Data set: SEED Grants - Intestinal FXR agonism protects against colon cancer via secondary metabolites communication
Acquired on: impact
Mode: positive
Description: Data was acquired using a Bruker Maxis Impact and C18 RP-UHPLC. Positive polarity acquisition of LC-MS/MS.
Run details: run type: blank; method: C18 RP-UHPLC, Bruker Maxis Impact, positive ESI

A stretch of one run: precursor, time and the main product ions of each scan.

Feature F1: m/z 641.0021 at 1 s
<peaks>
602.019, 100
518.854, 34
115.017, 24
637.979, 24
279.028, 22
622.042, 20
400.998, 19
478.014, 18
447.949, 18
</peaks>

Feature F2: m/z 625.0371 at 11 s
<peaks>
622.029, 100
623.032, 36
540.006, 15
477.989, 6
558.017, 5
393.970, 4
541.008, 4
475.994, 3
455.988, 3
415.973, 2
331.953, 2
478.990, 2
</peaks>

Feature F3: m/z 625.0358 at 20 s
<peaks>
622.029, 100
623.031, 34
540.005, 13
477.990, 6
558.017, 5
541.011, 4
475.995, 4
393.971, 4
413.978, 3
455.988, 3
331.953, 2
</peaks>

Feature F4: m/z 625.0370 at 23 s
<peaks>
622.029, 100
623.032, 37
540.005, 14
477.988, 6
558.015, 5
541.008, 3
393.970, 3
455.987, 3
475.993, 3
413.977, 3
</peaks>

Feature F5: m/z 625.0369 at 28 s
<peaks>
622.029, 100
623.031, 35
540.006, 15
477.990, 6
558.015, 6
541.008, 4
475.995, 4
455.988, 4
393.970, 4
</peaks>

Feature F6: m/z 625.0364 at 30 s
<peaks>
622.029, 100
623.032, 33
540.006, 15
477.989, 6
558.014, 5
541.009, 5
475.994, 4
393.970, 3
415.972, 3
455.987, 3
413.975, 3
331.954, 2
</peaks>

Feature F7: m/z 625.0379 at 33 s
<peaks>
622.029, 100
623.032, 35
540.006, 14
477.989, 5
541.007, 4
558.016, 4
393.969, 3
475.995, 3
455.987, 2
331.955, 2
</peaks>

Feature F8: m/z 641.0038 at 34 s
<peaks>
602.024, 100
455.989, 29
328.900, 21
617.980, 21
371.954, 20
518.015, 19
330.911, 17
498.733, 16
633.342, 15
</peaks>

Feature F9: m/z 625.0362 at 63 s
<peaks>
622.029, 100
623.032, 35
540.006, 13
477.991, 5
558.015, 5
393.972, 4
541.009, 4
475.992, 3
455.987, 3
331.952, 3
413.975, 3
</peaks>

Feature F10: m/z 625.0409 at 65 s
<peaks>
622.029, 100
623.032, 34
540.006, 14
477.989, 5
558.017, 5
393.972, 4
541.010, 4
455.988, 3
475.994, 3
413.976, 2
</peaks>

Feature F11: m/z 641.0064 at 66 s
<peaks>
602.021, 100
582.021, 32
622.023, 31
551.039, 29
377.371, 24
562.013, 23
602.168, 23
255.980, 22
294.059, 22
307.987, 21
400.931, 19
374.975, 18
373.819, 18
540.004, 18
</peaks>

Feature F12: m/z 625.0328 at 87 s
<peaks>
622.029, 100
623.032, 33
540.006, 14
477.991, 6
558.018, 5
393.970, 4
541.010, 3
455.989, 3
475.995, 3
413.976, 2
415.973, 2
</peaks>

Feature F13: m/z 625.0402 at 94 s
<peaks>
622.029, 100
623.032, 35
540.006, 16
477.990, 6
558.019, 5
475.995, 4
393.970, 4
541.013, 4
455.988, 3
331.954, 3
415.973, 2
413.974, 2
</peaks>

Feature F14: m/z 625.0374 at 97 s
<peaks>
622.028, 100
623.032, 33
540.004, 13
477.989, 5
558.017, 4
541.009, 4
393.971, 3
475.994, 3
455.987, 3
413.980, 2
331.951, 2
</peaks>

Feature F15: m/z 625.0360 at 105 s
<peaks>
622.029, 100
623.032, 34
540.005, 14
477.989, 6
558.014, 5
475.992, 4
393.970, 4
455.987, 3
541.009, 3
331.953, 2
</peaks>

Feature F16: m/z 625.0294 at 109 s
<peaks>
622.029, 100
623.032, 31
540.007, 12
477.991, 5
558.018, 5
475.993, 4
393.969, 3
541.009, 3
455.987, 3
331.953, 3
415.973, 2
</peaks>

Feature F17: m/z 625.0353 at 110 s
<peaks>
622.028, 100
623.032, 33
540.007, 15
477.988, 7
558.018, 6
541.008, 3
413.978, 3
475.994, 3
455.989, 3
393.972, 3
415.972, 2
</peaks>

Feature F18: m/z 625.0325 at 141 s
<peaks>
622.029, 100
623.032, 36
540.006, 13
477.989, 5
558.016, 4
541.006, 3
393.971, 3
475.992, 3
455.988, 3
413.977, 3
415.973, 3
</peaks>

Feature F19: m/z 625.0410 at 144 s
<peaks>
622.029, 100
623.032, 34
540.007, 13
477.989, 6
558.018, 4
541.007, 4
393.970, 3
475.995, 3
415.973, 3
455.984, 2
331.954, 2
</peaks>

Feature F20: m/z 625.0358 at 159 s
<peaks>
622.029, 100
623.032, 35
540.008, 13
477.990, 6
558.018, 5
393.970, 4
541.009, 3
475.992, 3
455.987, 3
415.974, 2
331.953, 2
</peaks>

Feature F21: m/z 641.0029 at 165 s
<peaks>
602.031, 100
249.973, 35
631.003, 30
391.085, 29
641.004, 29
508.803, 27
483.126, 26
582.018, 26
156.072, 26
582.056, 25
436.024, 24
455.989, 23
408.907, 23
469.984, 22
</peaks>

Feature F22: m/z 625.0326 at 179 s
<peaks>
622.029, 100
623.032, 32
540.005, 14
477.989, 7
558.016, 5
393.971, 4
541.008, 3
455.988, 3
475.994, 3
413.977, 3
331.954, 2
</peaks>

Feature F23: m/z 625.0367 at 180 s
<peaks>
622.029, 100
623.032, 32
540.006, 13
477.990, 7
558.019, 5
393.971, 4
541.011, 4
475.993, 4
415.973, 2
455.987, 2
331.953, 2
</peaks>

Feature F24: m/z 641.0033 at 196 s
<peaks>
602.024, 100
518.015, 17
455.991, 12
582.012, 12
407.057, 10
221.039, 9
228.132, 9
339.061, 9
490.017, 8
641.006, 8
374.986, 8
273.069, 8
622.038, 7
491.819, 7
</peaks>

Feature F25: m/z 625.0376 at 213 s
<peaks>
622.029, 100
623.031, 36
540.007, 16
477.989, 7
558.016, 6
541.009, 4
475.993, 4
455.988, 4
393.970, 3
413.976, 2
331.953, 2
415.975, 2
351.960, 2
</peaks>

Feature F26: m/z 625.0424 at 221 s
<peaks>
622.028, 100
623.032, 33
540.006, 14
477.990, 5
558.016, 5
475.993, 4
393.971, 4
455.988, 3
541.009, 3
413.978, 3
</peaks>

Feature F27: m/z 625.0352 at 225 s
<peaks>
622.029, 100
623.032, 33
540.006, 14
477.989, 6
558.017, 5
393.969, 4
475.993, 4
541.009, 3
455.985, 3
413.977, 3
331.953, 2
415.973, 2
</peaks>

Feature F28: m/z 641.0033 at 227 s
<peaks>
602.022, 100
518.003, 17
280.066, 15
603.025, 14
258.911, 13
338.991, 13
386.832, 12
619.964, 12
375.027, 11
172.030, 11
245.093, 11
125.992, 11
247.011, 10
314.951, 10
</peaks>

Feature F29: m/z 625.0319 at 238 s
<peaks>
622.029, 100
623.032, 31
540.006, 14
477.990, 6
558.016, 5
393.970, 4
475.994, 3
541.012, 3
455.990, 3
413.980, 2
</peaks>

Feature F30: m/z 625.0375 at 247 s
<peaks>
622.029, 100
623.032, 35
540.007, 13
477.991, 6
541.007, 5
558.016, 4
475.991, 4
455.988, 3
393.969, 3
331.953, 3
413.973, 2
415.975, 2
</peaks>

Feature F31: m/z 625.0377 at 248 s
<peaks>
622.029, 100
623.031, 32
540.007, 13
477.989, 6
475.994, 4
393.970, 4
541.009, 4
558.015, 4
455.987, 3
413.977, 3
</peaks>

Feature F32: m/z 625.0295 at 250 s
<peaks>
622.028, 100
623.031, 32
540.005, 15
477.990, 6
558.017, 5
393.971, 4
541.007, 4
455.987, 3
475.992, 3
331.954, 3
415.970, 2
</peaks>

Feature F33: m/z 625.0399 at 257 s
<peaks>
622.028, 100
623.033, 39
540.007, 15
477.993, 5
558.017, 5
393.969, 4
475.992, 4
455.987, 4
541.007, 4
413.978, 2
415.972, 2
</peaks>

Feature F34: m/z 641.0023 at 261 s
<peaks>
602.025, 100
582.009, 21
403.439, 19
622.034, 16
637.965, 13
517.997, 13
563.037, 12
385.020, 12
537.414, 12
168.027, 11
371.002, 11
394.054, 11
494.108, 10
463.991, 10
</peaks>

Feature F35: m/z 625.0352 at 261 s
<peaks>
622.029, 100
623.031, 34
540.006, 13
477.990, 5
558.019, 5
393.972, 4
475.995, 4
541.005, 3
455.987, 3
415.972, 3
331.954, 2
</peaks>

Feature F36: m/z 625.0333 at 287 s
<peaks>
622.029, 100
623.031, 33
540.007, 15
477.989, 6
558.018, 5
393.970, 4
475.993, 3
455.987, 3
541.011, 3
331.954, 2
</peaks>

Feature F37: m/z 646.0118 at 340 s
<peaks>
644.012, 100
131.002, 15
257.038, 9
423.080, 8
281.929, 7
327.158, 7
175.036, 7
444.099, 7
427.044, 7
278.976, 6
569.132, 6
627.370, 6
289.979, 6
369.167, 6
</peaks>

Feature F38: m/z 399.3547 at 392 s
<peaks>
296.295, 100
116.976, 16
115.967, 16
133.977, 15
151.978, 14
297.303, 10
371.969, 10
309.174, 10
239.232, 9
148.964, 9
325.957, 9
131.976, 9
328.906, 9
152.026, 8
</peaks>

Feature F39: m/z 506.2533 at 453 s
<peaks>
105.070, 100
249.111, 45
119.050, 17
250.115, 9
121.063, 8
103.053, 8
129.055, 7
106.072, 6
489.231, 5
105.092, 5
171.085, 5
122.073, 4
95.053, 4
467.692, 4
</peaks>

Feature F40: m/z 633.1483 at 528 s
<peaks>
633.146, 100
285.011, 15
299.064, 14
357.065, 13
225.059, 11
359.031, 10
301.054, 9
225.039, 8
303.014, 8
355.070, 7
343.022, 7
223.062, 7
356.064, 7
382.807, 7
</peaks>

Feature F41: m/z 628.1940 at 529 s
<peaks>
355.068, 100
299.062, 60
223.063, 48
359.030, 47
285.010, 39
225.042, 38
356.072, 34
167.055, 21
357.066, 16
303.022, 14
373.079, 14
371.102, 14
281.051, 12
266.997, 12
</peaks>

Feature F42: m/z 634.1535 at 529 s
<peaks>
634.148, 100
225.040, 18
303.056, 11
358.070, 10
301.062, 9
223.065, 9
289.008, 8
433.075, 6
305.019, 6
356.064, 6
227.036, 6
374.100, 6
270.000, 5
240.223, 5
</peaks>

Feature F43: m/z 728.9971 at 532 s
<peaks>
728.999, 100
563.367, 16
621.413, 15
257.807, 12
233.093, 11
727.482, 11
115.075, 11
276.918, 11
175.139, 10
386.839, 10
438.730, 10
579.651, 10
332.841, 10
441.765, 10
</peaks>

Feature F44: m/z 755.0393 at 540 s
<peaks>
563.367, 100
447.291, 65
184.892, 61
679.471, 57
506.346, 54
175.146, 52
233.172, 47
621.431, 46
117.087, 46
737.504, 46
680.467, 42
231.156, 41
313.196, 41
448.307, 40
</peaks>

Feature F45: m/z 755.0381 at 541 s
<peaks>
505.337, 100
117.094, 71
677.434, 40
737.499, 40
389.255, 37
679.459, 37
425.313, 34
204.027, 32
118.050, 32
331.211, 32
561.361, 31
506.341, 31
291.217, 30
185.114, 29
</peaks>

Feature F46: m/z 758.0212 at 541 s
<peaks>
758.020, 100
389.248, 11
756.507, 10
314.197, 8
621.411, 8
175.132, 8
215.140, 7
736.490, 7
99.084, 7
284.813, 7
563.384, 7
316.973, 6
313.196, 6
679.461, 6
</peaks>

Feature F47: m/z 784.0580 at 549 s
<peaks>
447.304, 100
389.246, 48
505.334, 46
679.464, 44
117.089, 39
737.511, 36
563.382, 32
564.378, 31
157.119, 30
255.154, 29
621.420, 25
574.890, 22
332.203, 20
233.166, 19
</peaks>

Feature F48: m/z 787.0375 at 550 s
<peaks>
787.037, 100
331.212, 12
447.292, 11
679.471, 10
389.248, 9
621.409, 8
505.331, 8
175.131, 7
291.214, 7
506.340, 6
140.068, 5
445.273, 5
244.165, 5
313.194, 5
</peaks>

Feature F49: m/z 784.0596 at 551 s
<peaks>
389.252, 100
621.422, 70
117.092, 58
505.344, 52
175.128, 48
679.458, 48
447.291, 47
331.206, 47
737.506, 40
735.481, 32
564.370, 28
371.233, 28
184.892, 28
563.387, 27
</peaks>

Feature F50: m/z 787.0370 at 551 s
<peaks>
787.038, 100
389.252, 20
117.090, 17
563.372, 15
448.296, 13
175.130, 12
331.207, 12
679.480, 11
468.288, 10
785.529, 10
447.287, 9
505.331, 9
390.249, 9
735.493, 9
</peaks>

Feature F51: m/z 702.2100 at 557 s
<peaks>
355.070, 100
299.060, 67
223.065, 66
285.010, 65
359.029, 65
429.089, 34
356.070, 33
300.064, 27
371.102, 27
360.028, 26
373.082, 25
281.049, 24
357.069, 21
167.057, 21
</peaks>

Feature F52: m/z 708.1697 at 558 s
<peaks>
708.169, 100
301.061, 11
357.065, 8
356.072, 6
438.289, 6
361.023, 5
344.009, 5
360.034, 5
371.244, 4
641.431, 4
225.055, 4
405.271, 4
525.353, 4
284.811, 4
</peaks>

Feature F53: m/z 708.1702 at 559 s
<peaks>
708.170, 100
355.069, 18
233.174, 15
357.068, 13
356.069, 12
223.065, 12
389.253, 12
554.369, 12
175.036, 10
179.070, 9
267.992, 9
361.033, 9
303.039, 9
583.425, 9
</peaks>

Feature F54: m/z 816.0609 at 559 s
<peaks>
816.062, 100
117.089, 14
621.416, 14
563.381, 13
447.289, 11
389.253, 9
737.493, 9
284.811, 8
679.454, 8
175.130, 8
506.342, 8
505.332, 7
157.122, 7
184.077, 6
</peaks>

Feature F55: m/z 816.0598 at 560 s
<peaks>
816.060, 100
447.294, 18
563.373, 16
621.426, 15
389.249, 13
679.449, 12
284.816, 12
505.337, 11
175.130, 9
331.213, 9
737.503, 8
233.170, 8
429.287, 7
506.348, 7
</peaks>

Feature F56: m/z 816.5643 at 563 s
<peaks>
816.566, 100
621.421, 43
389.247, 26
563.361, 24
175.133, 22
680.452, 22
135.112, 18
176.140, 18
184.070, 18
347.408, 16
284.812, 15
795.555, 15
190.966, 14
273.163, 13
</peaks>

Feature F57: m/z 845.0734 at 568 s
<peaks>
845.083, 100
505.335, 16
389.250, 11
679.481, 10
447.292, 9
563.379, 8
564.375, 7
621.417, 6
546.367, 6
843.555, 6
117.090, 6
793.538, 6
678.448, 6
284.821, 5
</peaks>

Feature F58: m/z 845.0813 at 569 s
<peaks>
845.083, 100
563.381, 22
447.292, 14
679.464, 11
505.335, 11
737.499, 10
371.242, 10
561.356, 10
506.340, 9
621.413, 9
389.253, 9
175.136, 8
331.210, 8
448.297, 7
</peaks>

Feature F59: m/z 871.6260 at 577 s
<peaks>
175.134, 100
233.175, 93
117.090, 81
389.250, 72
291.214, 70
447.293, 65
795.539, 62
563.380, 54
737.510, 48
679.446, 45
621.420, 43
505.330, 35
738.512, 35
166.125, 34
</peaks>

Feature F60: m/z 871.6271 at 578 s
<peaks>
175.132, 100
117.092, 93
679.459, 90
621.419, 84
563.375, 83
737.500, 66
505.329, 64
233.173, 50
853.593, 46
115.077, 45
795.536, 44
389.245, 43
313.199, 37
447.292, 33
</peaks>

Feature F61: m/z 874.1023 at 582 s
<peaks>
874.105, 100
175.133, 42
233.172, 41
737.503, 28
117.090, 26
389.254, 23
621.421, 21
738.508, 18
795.546, 18
447.294, 17
563.376, 17
679.464, 16
215.149, 15
473.977, 14
</peaks>

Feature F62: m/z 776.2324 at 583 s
<peaks>
355.069, 100
299.061, 56
359.031, 49
223.063, 31
285.010, 31
357.075, 27
356.070, 26
371.098, 26
360.028, 21
429.086, 20
300.062, 17
167.055, 16
297.081, 15
341.015, 14
</peaks>

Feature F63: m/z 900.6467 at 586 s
<peaks>
679.459, 100
505.332, 100
175.131, 83
117.092, 78
621.418, 72
157.120, 69
737.496, 59
563.377, 58
447.293, 54
795.540, 51
853.580, 50
186.122, 48
349.260, 44
898.378, 38
</peaks>

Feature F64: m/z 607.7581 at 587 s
<peaks>
447.295, 100
409.264, 47
233.174, 46
496.338, 42
448.301, 41
313.193, 36
371.235, 32
371.749, 31
466.297, 29
468.316, 29
210.127, 27
506.330, 27
438.292, 25
175.138, 25
</peaks>

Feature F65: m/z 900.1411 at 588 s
<peaks>
175.131, 100
621.417, 82
679.455, 73
737.502, 69
447.291, 63
233.172, 55
795.539, 55
505.329, 52
117.093, 45
115.076, 41
853.578, 41
563.372, 32
506.337, 32
331.210, 26
</peaks>

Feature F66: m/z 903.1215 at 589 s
<peaks>
903.123, 100
505.329, 22
389.249, 20
175.133, 16
447.291, 16
621.421, 14
563.379, 13
679.456, 10
117.090, 10
796.545, 8
795.540, 8
390.255, 8
737.495, 7
215.160, 7
</peaks>

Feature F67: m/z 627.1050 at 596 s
<peaks>
505.332, 100
621.413, 96
389.244, 72
563.377, 69
624.026, 62
467.316, 61
624.053, 60
390.261, 59
447.290, 54
506.343, 48
448.295, 39
438.298, 36
409.274, 35
554.871, 35
</peaks>

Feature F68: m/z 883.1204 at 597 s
<peaks>
175.132, 100
554.369, 77
853.591, 68
233.176, 62
563.381, 59
117.089, 54
699.479, 50
670.959, 48
728.510, 47
612.908, 44
525.351, 44
438.289, 44
737.497, 43
795.540, 42
</peaks>

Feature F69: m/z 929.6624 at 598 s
<peaks>
621.414, 100
737.501, 52
447.290, 50
175.132, 48
853.584, 46
505.337, 44
563.372, 43
680.455, 31
738.504, 28
679.472, 27
389.256, 25
488.334, 25
911.617, 25
893.619, 25
</peaks>

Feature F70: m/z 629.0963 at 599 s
<peaks>
629.093, 100
389.251, 28
438.285, 18
505.334, 17
447.297, 9
563.373, 9
623.419, 8
622.411, 8
467.302, 8
448.299, 7
371.237, 7
400.267, 7
351.240, 7
503.321, 6
</peaks>

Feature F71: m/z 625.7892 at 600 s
<peaks>
623.032, 100
622.025, 34
624.028, 23
541.007, 11
563.376, 7
540.005, 7
389.249, 5
505.334, 5
478.992, 5
621.417, 4
416.978, 3
447.297, 3
415.965, 3
558.017, 3
</peaks>

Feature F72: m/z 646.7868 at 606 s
<peaks>
621.418, 100
505.329, 93
389.250, 69
447.291, 55
429.279, 44
467.309, 43
438.786, 37
622.416, 35
380.752, 34
438.281, 34
563.378, 29
380.250, 28
564.374, 26
233.174, 25
</peaks>

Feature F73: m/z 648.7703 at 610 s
<peaks>
648.771, 100
622.414, 61
409.262, 57
621.412, 41
389.255, 35
563.376, 33
447.314, 30
505.329, 29
467.320, 28
525.851, 27
438.286, 26
380.251, 24
562.356, 23
241.113, 21
</peaks>

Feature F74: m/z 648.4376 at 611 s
<peaks>
648.440, 100
389.253, 34
621.426, 31
447.294, 27
563.372, 17
438.291, 14
409.265, 12
505.333, 11
165.091, 11
380.737, 10
380.246, 9
645.487, 9
204.979, 9
184.885, 8
</peaks>

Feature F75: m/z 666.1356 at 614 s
<peaks>
467.309, 100
622.031, 93
409.263, 88
505.333, 80
447.288, 78
621.427, 78
380.240, 63
313.191, 58
563.376, 57
622.417, 57
438.283, 56
175.034, 54
554.363, 49
186.122, 49
</peaks>

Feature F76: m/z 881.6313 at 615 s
<peaks>
233.175, 100
175.133, 73
699.466, 72
525.350, 71
117.090, 67
447.293, 65
787.041, 63
737.498, 59
679.452, 58
563.381, 57
512.671, 57
648.433, 53
493.321, 48
612.411, 48
</peaks>

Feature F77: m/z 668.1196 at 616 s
<peaks>
668.118, 100
447.290, 38
621.420, 30
389.254, 28
438.290, 26
505.337, 20
563.376, 18
380.249, 16
622.411, 16
554.878, 15
371.240, 13
233.173, 13
342.224, 13
175.130, 12
</peaks>

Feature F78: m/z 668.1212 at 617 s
<peaks>
668.124, 100
505.344, 26
438.791, 26
447.294, 25
496.331, 21
563.375, 19
467.310, 18
448.293, 16
389.255, 16
506.337, 16
622.028, 15
525.346, 15
621.412, 14
409.763, 14
</peaks>

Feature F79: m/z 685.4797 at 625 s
<peaks>
438.286, 100
505.333, 99
467.302, 80
447.296, 71
563.370, 64
389.243, 59
117.090, 56
506.331, 52
458.300, 48
679.454, 44
621.426, 43
496.331, 43
175.033, 42
409.267, 42
</peaks>

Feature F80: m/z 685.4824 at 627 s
<peaks>
447.289, 100
679.447, 86
505.328, 84
389.250, 81
621.424, 63
331.209, 49
117.094, 47
186.126, 45
467.313, 44
458.296, 41
563.368, 40
190.899, 39
409.272, 38
438.292, 38
</peaks>

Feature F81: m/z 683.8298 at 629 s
<peaks>
389.250, 100
447.289, 88
505.339, 87
563.369, 84
621.410, 83
679.452, 72
438.288, 72
175.131, 65
680.469, 61
467.310, 60
410.273, 54
409.259, 49
117.091, 48
679.496, 44
</peaks>

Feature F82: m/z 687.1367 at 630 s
<peaks>
687.129, 100
447.288, 27
389.251, 27
438.290, 26
409.264, 16
679.467, 16
563.372, 15
621.409, 13
331.206, 12
448.296, 12
117.089, 11
554.370, 11
438.780, 9
506.342, 9
</peaks>

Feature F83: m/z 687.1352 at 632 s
<peaks>
687.136, 100
505.337, 17
190.899, 16
447.296, 15
448.302, 15
685.430, 13
495.321, 12
389.248, 11
410.270, 10
621.408, 10
331.215, 10
496.335, 9
679.463, 9
197.113, 9
</peaks>

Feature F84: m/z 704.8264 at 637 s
<peaks>
505.330, 100
389.247, 93
447.287, 84
467.308, 70
438.287, 69
563.374, 68
117.088, 67
679.463, 66
233.177, 63
621.416, 62
409.277, 49
680.459, 48
448.293, 42
291.207, 35
</peaks>

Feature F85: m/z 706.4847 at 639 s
<peaks>
706.480, 100
679.457, 23
505.332, 23
438.284, 21
447.294, 17
467.305, 16
409.268, 15
389.249, 14
371.243, 13
117.090, 12
175.133, 12
563.385, 11
621.410, 11
380.252, 10
</peaks>

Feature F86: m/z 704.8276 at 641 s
<peaks>
447.292, 100
175.132, 63
505.329, 54
621.416, 52
389.252, 44
563.381, 43
680.465, 39
380.244, 38
409.264, 37
313.196, 36
467.304, 36
429.287, 30
233.171, 30
679.464, 29
</peaks>

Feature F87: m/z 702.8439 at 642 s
<peaks>
505.339, 100
621.418, 63
563.388, 57
496.833, 57
496.324, 53
679.454, 53
389.251, 45
447.294, 45
380.246, 35
467.308, 32
331.206, 32
255.154, 30
429.281, 30
140.068, 28
</peaks>

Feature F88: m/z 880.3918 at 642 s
<peaks>
117.090, 100
175.132, 74
233.173, 69
505.333, 67
621.417, 49
679.462, 39
670.457, 38
583.390, 38
115.074, 36
758.008, 36
447.292, 34
215.143, 34
641.432, 34
291.215, 32
</peaks>

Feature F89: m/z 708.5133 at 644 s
<peaks>
551.328, 100
607.388, 78
495.265, 71
663.446, 55
706.475, 36
664.453, 28
706.817, 27
552.333, 27
706.151, 25
608.392, 23
496.271, 22
447.291, 17
439.198, 14
621.413, 13
</peaks>

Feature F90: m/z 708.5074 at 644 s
<peaks>
551.324, 100
495.266, 100
607.389, 94
663.450, 76
608.389, 52
552.328, 39
664.458, 32
706.481, 26
496.266, 25
706.817, 17
439.203, 17
706.143, 14
609.400, 13
447.289, 12
</peaks>

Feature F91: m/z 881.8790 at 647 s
<peaks>
175.132, 100
233.175, 82
291.215, 49
496.326, 47
641.428, 44
737.498, 42
117.090, 41
795.535, 40
728.483, 40
621.414, 39
532.359, 39
505.334, 38
115.075, 37
679.458, 37
</peaks>
